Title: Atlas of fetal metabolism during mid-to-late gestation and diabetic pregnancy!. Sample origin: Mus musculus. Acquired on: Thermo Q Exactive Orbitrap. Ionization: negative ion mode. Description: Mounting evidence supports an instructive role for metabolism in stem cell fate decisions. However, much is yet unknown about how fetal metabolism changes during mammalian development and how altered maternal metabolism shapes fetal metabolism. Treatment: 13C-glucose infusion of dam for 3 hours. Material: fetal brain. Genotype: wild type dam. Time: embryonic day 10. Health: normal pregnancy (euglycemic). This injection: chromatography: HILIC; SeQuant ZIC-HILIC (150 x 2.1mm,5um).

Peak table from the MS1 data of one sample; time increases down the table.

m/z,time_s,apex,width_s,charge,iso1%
210.9850,225,5.4e4,32,-,-
218.0696,225,3.2e4,42,-,-
362.9685,225,2.7e4,32,-,-
371.0376,225,2.6e4,26,-,-
400.1365,225,2.5e4,29,-,-
133.0596,225,2.5e4,36,-,-
182.9989,225,2.0e4,49,-,-
275.9344,225,1.7e4,84,-,-
120.9952,225,1.6e4,23,-,-
430.0955,225,1.5e4,13,-,-
161.0078,228,2.1e5,32,-,-
356.0284,228,1.7e5,26,1,14
71.0124,228,1.1e5,65,-,-
88.0390,228,6.9e4,49,-,-
400.0906,228,4.5e4,32,-,-
370.9540,228,3.7e4,26,-,-
166.0396,228,3.0e4,39,-,-
208.1178,228,2.5e4,32,-,-
202.0711,228,2.0e4,52,-,-
250.9777,228,1.5e4,17,-,-
328.1061,228,1.5e4,20,-,-
119.0488,228,1.3e4,23,-,-
344.1456,228,1.3e4,36,-,-
385.1276,231,1.5e5,26,1,15
193.0497,231,1.4e4,17,-,-
129.9989,231,1.4e4,58,-,-
106.9422,231,1.4e4,42,-,-
276.9309,235,6.4e4,142,-,-
105.0453,235,6.2e4,36,-,-
175.0600,235,3.9e4,81,-,-
187.9987,235,3.0e4,39,-,-
373.0531,235,2.4e4,26,-,-
251.0778,235,2.4e4,42,-,-
100.0026,235,1.8e4,81,-,-
86.0233,235,1.5e4,87,-,-
112.0501,238,1.9e5,46,-,-
181.0259,238,1.4e5,46,-,-
339.9821,238,1.0e5,36,-,-
165.9964,238,3.3e4,129,-,-
179.0103,238,2.8e4,33,-,-
379.1710,238,2.5e4,19,-,-
377.1048,238,2.5e4,39,-,-
174.0547,238,2.4e4,33,-,-
402.1523,238,2.4e4,19,-,-
400.1598,238,2.2e4,13,-,-
164.0648,238,2.0e4,13,-,-
417.9594,238,1.8e4,23,-,-
203.1026,238,1.3e4,16,-,-
422.0728,238,1.2e4,20,-,-
440.9453,238,1.1e4,20,-,-
142.0495,241,2.3e5,46,1,9
190.0708,241,1.7e5,42,1,14
235.0715,241,1.4e5,29,1,13
215.1278,241,5.6e4,59,-,-
139.9975,241,5.1e4,26,-,-
173.0442,241,4.9e4,132,-,-
193.0809,241,4.4e4,46,-,-
92.9999,241,2.7e4,26,-,-
355.0149,241,2.7e4,32,-,-
126.0182,241,2.5e4,36,-,-
164.0567,241,2.5e4,39,-,-
74.0230,241,2.5e4,33,-,-
274.1115,241,2.3e4,45,-,-
122.0233,241,2.0e4,103,-,-
218.0449,241,2.0e4,13,-,-
392.1372,241,1.9e4,13,-,-
503.2174,241,1.8e4,33,-,-
261.1490,241,1.3e4,49,-,-
226.9530,241,1.2e4,61,-,-
298.1052,244,2.5e5,49,1,11
183.0415,244,2.4e5,42,-,-
338.0360,244,1.4e5,32,-,-
82.9526,244,9.2e4,26,-,-
147.0437,244,6.5e4,26,-,-
79.9555,244,5.6e4,78,-,-
199.0375,244,3.6e4,33,-,-
302.0639,244,2.9e4,13,-,-
248.0532,244,2.7e4,26,-,-
256.9187,244,2.4e4,16,-,-
260.0588,244,2.2e4,16,-,-
353.1139,244,2.2e4,16,-,-
375.1582,244,2.0e4,29,-,-
167.0161,244,2.0e4,26,-,-
89.0106,248,1.4e5,23,-,-
92.0290,248,1.3e5,20,-,-
182.9714,248,8.4e4,290,-,-
296.0991,248,4.3e4,46,-,-
216.0866,248,3.6e4,55,-,-
84.9498,248,3.2e4,16,-,-
164.1270,248,3.2e4,26,-,-
103.0272,248,3.0e4,52,-,-
351.1315,248,3.0e4,16,-,-
148.0600,248,2.7e4,39,-,-
94.9690,248,2.2e4,71,-,-
103.0668,248,2.2e4,32,-,-
358.8795,248,1.9e4,84,-,-
163.0387,248,1.9e4,36,-,-
221.0809,248,1.8e4,85,-,-
90.0351,251,1.1e5,26,-,-
201.0565,251,8.5e4,29,-,-
115.0190,251,5.8e4,13,-,-
150.0216,251,5.0e4,39,-,-
125.8987,251,4.4e4,33,-,-
263.0933,251,3.1e4,33,-,-
103.0661,251,2.7e4,36,-,-
194.9387,251,2.5e4,52,-,-
224.0820,251,2.5e4,255,-,-
243.0614,251,2.4e4,26,-,-
203.0315,251,2.3e4,22,-,-
166.1100,251,2.2e4,55,-,-
448.1746,251,2.1e4,68,-,-
410.0410,251,1.9e4,93,-,-
230.9851,251,1.8e4,16,-,-
72.9917,251,1.5e4,36,-,-
89.0298,254,1.5e5,23,-,-
90.0288,254,8.7e4,33,-,-
183.0266,254,7.8e4,29,-,-
192.9968,254,4.4e4,29,-,-
317.0163,254,3.5e4,23,-,-
182.9738,254,3.4e4,264,-,-
334.0259,254,3.2e4,39,-,-
470.0075,254,2.9e4,113,-,-
285.0795,254,2.3e4,36,-,-
114.0183,254,2.1e4,97,-,-
193.0609,257,2.4e5,26,-,-
224.0213,257,1.8e5,29,-,-
245.0770,257,1.3e5,33,-,-
206.0456,257,1.2e5,189,-,-
239.0391,257,1.0e5,29,-,-
233.0828,257,7.9e4,26,-,-
377.1410,257,5.8e4,49,-,-
192.0644,257,5.6e4,26,-,-
162.0217,257,4.1e4,36,-,-
350.1082,257,3.8e4,42,-,-
336.8975,257,3.8e4,139,-,-
179.0547,257,3.6e4,26,-,-
103.0109,257,3.4e4,42,-,-
94.9546,257,3.1e4,117,-,-
357.0069,257,2.6e4,36,-,-
236.0929,257,2.6e4,23,-,-
355.0968,257,2.5e4,116,-,-
135.0288,257,2.1e4,81,-,-
279.0673,257,2.0e4,16,-,-
240.1427,257,1.9e4,211,-,-
200.0600,257,1.9e4,26,-,-
118.0292,257,1.9e4,26,-,-
156.9418,257,1.6e4,20,-,-
337.8971,257,1.5e4,33,-,-
89.0160,261,1.4e5,20,-,-
250.0359,261,1.0e5,183,-,-
182.9545,261,8.4e4,122,-,-
93.0338,261,4.4e4,23,-,-
92.0374,261,4.4e4,36,-,-
411.0884,261,4.0e4,39,-,-
359.1238,261,3.8e4,52,-,-
180.0126,261,3.3e4,32,-,-
166.9560,261,2.8e4,145,-,-
421.1671,261,2.4e4,55,-,-
93.0162,261,2.3e4,265,-,-
110.0345,261,2.1e4,32,-,-
137.0261,261,2.1e4,240,-,-
232.0864,261,1.9e4,17,-,-
292.9952,261,1.8e4,13,-,-
199.1440,261,1.7e4,23,-,-
89.0287,264,2.3e5,26,1,11
270.9747,264,2.2e5,29,-,-
291.9954,264,1.2e5,26,-,-
287.9889,264,9.1e4,29,-,-
92.0390,264,8.1e4,26,-,-
122.9661,264,7.0e4,163,-,-
273.9849,264,5.7e4,33,-,-
174.0759,264,5.5e4,33,-,-
269.9784,264,5.4e4,29,-,-
366.9623,264,5.1e4,29,-,-
164.0340,264,4.8e4,42,-,-
137.0229,264,4.6e4,36,-,-
130.0923,264,4.0e4,32,-,-
217.0343,264,3.5e4,30,-,-
211.0075,264,3.3e4,33,-,-
237.0866,264,3.3e4,26,-,-
78.9940,264,3.2e4,26,-,-
290.9990,264,2.8e4,29,-,-
291.0881,264,2.7e4,16,-,-
182.9799,264,2.5e4,99,-,-
363.0803,264,2.5e4,20,-,-
439.0736,264,2.4e4,39,-,-
160.9481,264,2.2e4,152,-,-
165.0214,264,2.1e4,29,-,-
213.1123,264,1.9e4,26,-,-
219.0763,264,1.8e4,26,-,-
170.9956,267,2.4e5,163,-,-
89.0172,267,1.8e5,29,-,-
226.0823,267,1.7e5,29,1,12
90.0353,267,1.2e5,29,-,-
154.9458,267,6.9e4,30,-,-
184.9667,267,5.6e4,151,-,-
149.0544,267,5.4e4,30,-,-
223.0181,267,4.9e4,33,-,-
194.9046,267,4.7e4,16,-,-
89.0374,267,4.1e4,20,-,-
298.9889,267,4.0e4,23,-,-
133.0299,267,3.4e4,39,-,-
167.0525,267,2.4e4,249,-,-
227.0315,267,2.3e4,20,-,-
164.9538,267,2.3e4,52,-,-
185.0443,267,2.2e4,55,-,-
387.0759,267,2.2e4,16,-,-
386.1807,267,1.6e4,16,-,-
145.0128,267,1.6e4,46,-,-
89.0349,271,1.8e5,13,-,-
304.0517,271,1.4e5,19,-,-
130.0690,271,7.4e4,16,-,-
343.0623,271,6.9e4,26,-,-
90.0231,271,6.8e4,23,-,-
268.9454,271,6.7e4,16,-,-
223.0383,271,6.5e4,30,-,-
172.0603,271,6.2e4,36,-,-
170.1002,271,5.5e4,77,-,-
232.9236,271,5.0e4,30,-,-
156.0653,271,4.3e4,160,-,-
130.0899,271,4.2e4,42,-,-
173.9562,271,4.2e4,30,-,-
253.0856,271,3.9e4,267,-,-
174.9534,271,3.6e4,33,-,-
208.9335,271,3.4e4,36,-,-
166.1097,271,3.1e4,130,-,-
347.1101,271,2.8e4,26,-,-
174.0395,271,2.6e4,36,-,-
243.1229,271,2.5e4,23,-,-
257.9239,271,2.2e4,139,-,-
372.9694,271,2.1e4,16,-,-
244.1182,271,2.1e4,51,-,-
127.8959,271,2.0e4,42,-,-
229.0706,271,1.9e4,19,-,-
122.0709,271,1.8e4,36,-,-
130.0951,271,1.8e4,32,-,-
207.0763,274,1.6e5,26,1,13
204.0867,274,1.6e5,32,-,-
258.9203,274,8.0e4,151,-,-
182.9558,274,7.8e4,132,-,-
348.0901,274,7.4e4,29,-,-
270.1012,274,7.0e4,26,-,-
324.1654,274,4.7e4,16,-,-
166.0603,274,3.2e4,13,-,-
229.0924,274,3.1e4,23,-,-
131.0829,274,2.9e4,32,-,-
144.0440,274,2.6e4,23,-,-
226.0742,274,2.4e4,29,-,-
159.0285,274,2.2e4,29,-,-
231.1228,274,2.1e4,42,-,-
223.1078,274,1.5e4,20,-,-
272.1076,274,1.5e4,23,-,-
214.0695,274,1.3e4,35,-,-
92.0430,277,1.9e5,23,-,-
160.0965,277,1.5e5,36,-,-
301.9997,277,1.5e5,16,-,-
264.1082,277,1.2e5,36,1,16
130.1017,277,9.2e4,32,-,-
197.0209,277,8.0e4,32,-,-
92.0243,277,7.4e4,29,-,-
118.0495,277,4.4e4,52,-,-
125.8987,277,3.0e4,20,-,-
235.0385,277,2.8e4,26,-,-
385.0912,277,2.5e4,36,-,-
208.0717,277,2.5e4,29,-,-
220.1181,277,1.9e4,23,-,-
291.0397,277,1.8e4,23,-,-
259.9199,277,1.5e4,32,-,-
261.1489,277,1.4e4,29,-,-
89.0146,280,2.5e5,19,-,-
202.1074,280,1.3e5,42,1,16
158.1172,280,1.2e5,32,1,16
220.0920,280,8.7e4,29,-,-
130.0807,280,5.5e4,26,-,-
130.0709,280,5.2e4,20,-,-
90.0191,280,4.6e4,33,-,-
130.0814,280,4.5e4,29,-,-
184.0968,280,4.2e4,32,-,-
182.9295,280,3.9e4,65,-,-
308.0727,280,3.6e4,23,-,-
131.0439,280,2.7e4,32,-,-
322.1133,280,2.6e4,23,-,-
339.1222,280,2.5e4,29,-,-
313.9301,280,2.4e4,13,-,-
306.0570,280,2.3e4,33,-,-
286.0899,280,1.8e4,26,-,-
235.9527,283,2.7e5,23,-,-
182.8973,283,1.1e5,71,-,-
144.9740,283,7.4e4,65,-,-
444.1974,283,4.5e4,32,-,-
196.0717,283,3.1e4,36,-,-
236.9524,283,3.0e4,20,-,-
130.0656,283,2.6e4,26,-,-
281.0617,283,2.1e4,16,-,-
169.0859,283,2.0e4,133,-,-
184.9682,283,1.8e4,29,-,-
94.9813,283,1.3e4,29,-,-
273.0756,287,1.1e5,29,-,-
280.0778,287,7.9e4,20,-,-
130.1246,287,7.7e4,20,-,-
300.1193,287,5.7e4,23,-,-
213.0117,287,4.0e4,19,-,-
251.0311,287,3.3e4,23,-,-
101.9794,287,3.0e4,23,-,-
123.9873,287,2.8e4,26,-,-
266.1149,287,2.5e4,29,-,-
136.0060,287,2.3e4,29,-,-
128.0725,287,2.0e4,23,-,-
159.0762,287,1.7e4,26,-,-
339.9263,287,1.6e4,19,-,-
176.0552,290,1.0e5,32,1,16
179.0658,290,5.8e4,23,-,-
150.0158,290,3.8e4,35,-,-
245.1135,290,2.0e4,19,-,-
159.8854,290,1.7e4,13,-,-
94.9823,290,1.3e4,35,-,-
201.1121,293,8.3e4,39,-,-
296.0727,293,6.9e4,23,-,-
283.1326,293,6.3e4,29,-,-
134.0809,293,3.7e4,32,-,-
250.0672,293,3.6e4,23,-,-
112.0219,293,3.4e4,29,-,-
148.0901,293,3.1e4,26,-,-
212.0587,293,2.8e4,26,-,-
166.0295,293,2.7e4,170,-,-
134.9717,293,2.5e4,68,-,-
342.1218,293,2.3e4,16,-,-
310.0958,293,2.2e4,29,-,-
266.0888,293,2.0e4,26,-,-
128.0174,293,2.0e4,29,-,-
265.0853,293,1.1e4,20,-,-
187.0712,296,2.4e5,29,1,8
150.0381,296,1.5e5,22,-,-
253.0493,296,6.8e4,26,-,-
244.0309,296,6.2e4,19,-,-
233.0204,296,5.0e4,19,-,-
100.0390,296,3.6e4,44,-,-
265.1222,296,3.5e4,19,-,-
148.0227,296,3.1e4,19,-,-
232.0252,296,3.1e4,22,-,-
152.5333,296,1.9e4,35,-,-
138.9862,296,1.9e4,42,-,-
189.0869,296,1.8e4,13,-,-
162.0761,296,1.8e4,19,-,-
131.0084,296,1.7e4,13,-,-
359.1309,296,1.7e4,13,-,-
215.1027,296,1.3e4,32,-,-
126.0183,299,2.1e5,26,-,-
390.1331,299,1.4e5,32,1,19
188.0351,299,7.9e4,22,-,-
231.0226,299,6.7e4,19,-,-
146.0925,299,5.3e4,19,-,-
104.0339,299,5.1e4,22,-,-
319.0756,299,2.9e4,16,-,-
233.0769,299,2.7e4,26,-,-
148.0363,299,2.6e4,19,-,-
185.0918,299,2.0e4,35,-,-
99.0437,299,1.8e4,31,-,-
139.0499,299,1.5e4,23,-,-
291.0826,299,1.5e4,13,-,-
211.1078,299,1.5e4,23,-,-
236.1728,299,1.4e4,23,-,-
177.0393,299,1.1e4,29,-,-
116.0339,303,2.7e5,55,-,-
74.0233,303,1.3e5,22,-,-
322.0079,303,1.3e5,19,1,9
320.1606,303,9.4e4,16,-,-
209.0404,303,9.1e4,22,-,-
293.0984,303,7.8e4,16,-,-
168.0265,303,5.6e4,19,-,-
153.0292,303,5.2e4,32,-,-
317.0997,303,5.0e4,32,-,-
116.9581,303,4.3e4,274,-,-
195.0432,303,3.6e4,22,-,-
357.1330,303,3.6e4,19,-,-
267.0728,303,3.3e4,32,-,-
147.9943,303,3.1e4,19,-,-
317.9946,303,3.1e4,13,-,-
147.0417,303,2.7e4,16,-,-
288.0574,303,2.3e4,74,-,-
317.0781,303,2.1e4,16,-,-
139.0134,303,1.9e4,29,-,-
84.0439,303,1.9e4,19,-,-
272.0182,303,1.7e4,22,-,-
82.0284,303,1.7e4,28,-,-
327.9959,303,1.6e4,13,-,-
94.9760,303,1.1e4,19,-,-
119.0335,306,1.9e5,57,-,-
320.0101,306,1.5e5,16,-,-
225.0636,306,1.2e5,19,1,11
236.0039,306,7.3e4,39,-,-
414.1694,306,6.2e4,19,-,-
266.0623,306,4.5e4,22,-,-
182.9931,306,4.0e4,26,-,-
320.0614,306,3.1e4,13,-,-
132.1016,306,2.4e4,28,-,-
182.9466,306,2.3e4,64,-,-
253.0306,306,2.1e4,32,-,-
337.0870,306,2.1e4,16,-,-
404.1663,306,1.8e4,44,-,-
